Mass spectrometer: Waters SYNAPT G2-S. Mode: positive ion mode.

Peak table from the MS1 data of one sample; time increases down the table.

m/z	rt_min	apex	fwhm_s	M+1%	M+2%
497.143	4.00	3.0e3	25	-	-
414.301	4.00	2.9e3	21	-	-
462.937	4.00	2.5e3	30	-	-
305.303	4.00	2.1e3	34	-	-
596.208	4.00	1.6e3	44	-	-
436.281	4.07	6.6e3	25	-	-
463.199	4.07	6.5e3	25	-	-
463.151	4.07	4.8e3	34	-	-
604.367	4.07	3.3e3	104	-	-
504.303	4.07	2.7e3	55	-	-
539.243	4.07	2.7e3	73	-	-
536.163	4.07	2.4e3	77	-	-
835.237	4.07	1.8e3	35	-	-
501.224	4.07	1.8e3	30	-	-
484.248	4.21	1.1e4	168	-	-
302.196	4.21	5.2e3	21	-	-
462.738	4.21	3.8e3	60	-	-
462.441	4.21	2.9e3	30	-	-
412.232	4.21	2.7e3	81	-	-
540.363	4.21	2.5e3	18	-	-
462.458	4.28	7.4e3	46	92	-
462.586	4.28	4.5e3	94	91	-
464.105	4.28	4.4e3	51	-	-
236.095	4.28	1.8e3	21	-	-
395.254	4.36	1.1e4	111	28	-
463.205	4.36	9.0e3	25	-	-
556.340	4.36	6.9e3	51	37	-
200.151	4.36	6.7e3	129	-	-
463.035	4.36	6.4e3	48	38	-
406.203	4.36	6.1e3	145	-	-
462.984	4.36	4.3e3	56	-	-
463.936	4.36	3.7e3	18	-	-
222.139	4.36	3.3e3	129	-	-
463.086	4.36	3.2e3	30	-	-
151.054	4.36	3.1e3	51	-	-
462.620	4.36	3.0e3	30	-	-
260.095	4.36	2.8e3	52	-	-
462.186	4.36	2.7e3	60	121	-
202.078	4.36	2.7e3	43	-	-
462.889	4.36	2.6e3	25	-	-
244.177	4.36	2.5e3	51	-	-
392.188	4.36	2.5e3	69	-	-
247.148	4.36	2.4e3	30	-	-
646.334	4.36	2.4e3	30	-	-
116.059	4.36	2.3e3	55	-	-
190.077	4.36	2.2e3	30	-	-
280.214	4.36	1.9e3	30	-	-
370.202	4.36	1.8e3	39	-	-
282.230	4.36	1.7e3	18	-	-
275.179	4.36	1.7e3	30	-	-
464.310	4.42	8.2e3	116	-	-
462.682	4.42	7.9e3	30	125	-
462.855	4.42	6.9e3	42	87	-
380.188	4.42	6.1e3	146	-	-
264.183	4.42	4.3e3	125	-	-
222.080	4.42	3.5e3	146	-	-
422.221	4.42	3.3e3	25	-	-
164.061	4.42	3.0e3	30	-	-
462.810	4.42	2.6e3	47	-	-
266.199	4.42	2.6e3	39	-	-
434.235	4.42	2.5e3	65	-	-
409.222	4.42	2.5e3	77	-	-
539.244	4.42	2.5e3	51	-	-
203.085	4.42	2.4e3	39	-	-
481.184	4.42	2.0e3	43	-	-
533.324	4.51	5.7e3	47	-	-
462.872	4.51	3.5e3	116	-	-
463.493	4.51	2.9e3	51	-	-
543.320	4.57	8.0e3	42	-	-
480.882	4.57	2.2e3	21	-	-
515.312	4.63	1.1e4	65	-	-
481.218	4.63	3.2e3	47	-	-
481.249	4.63	3.0e3	69	-	-
137.095	4.71	3.6e3	16	-	-
483.361	4.77	2.3e3	26	-	-
590.194	4.86	2.6e3	30	-	-
687.199	4.86	2.1e3	22	-	-
234.148	4.86	1.8e3	21	-	-
664.414	4.92	4.4e3	17	-	-
598.333	4.92	2.8e3	17	-	-
533.322	5.00	7.1e3	16	-	-
560.335	5.00	3.8e3	106	-	-
653.422	5.07	4.7e3	34	-	-
663.451	5.07	3.4e3	106	-	-
468.346	5.07	2.6e3	55	-	-
260.185	5.13	9.2e3	26	-	-
559.351	5.13	6.5e3	30	-	-
577.361	5.13	5.4e3	30	-	-
447.309	5.13	4.7e3	25	-	-
482.346	5.13	4.1e3	44	-	-
541.340	5.13	4.0e3	39	-	-
534.227	5.13	3.9e3	60	-	-
756.551	5.13	2.0e3	25	-	-
787.599	5.13	2.0e3	26	-	-
297.185	5.21	1.2e4	18	-	-
560.261	5.21	1.1e4	137	38	-
243.088	5.21	1.1e4	21	-	-
285.185	5.21	9.9e3	21	-	-
311.200	5.21	9.3e3	18	-	-
536.335	5.21	7.0e3	25	-	-
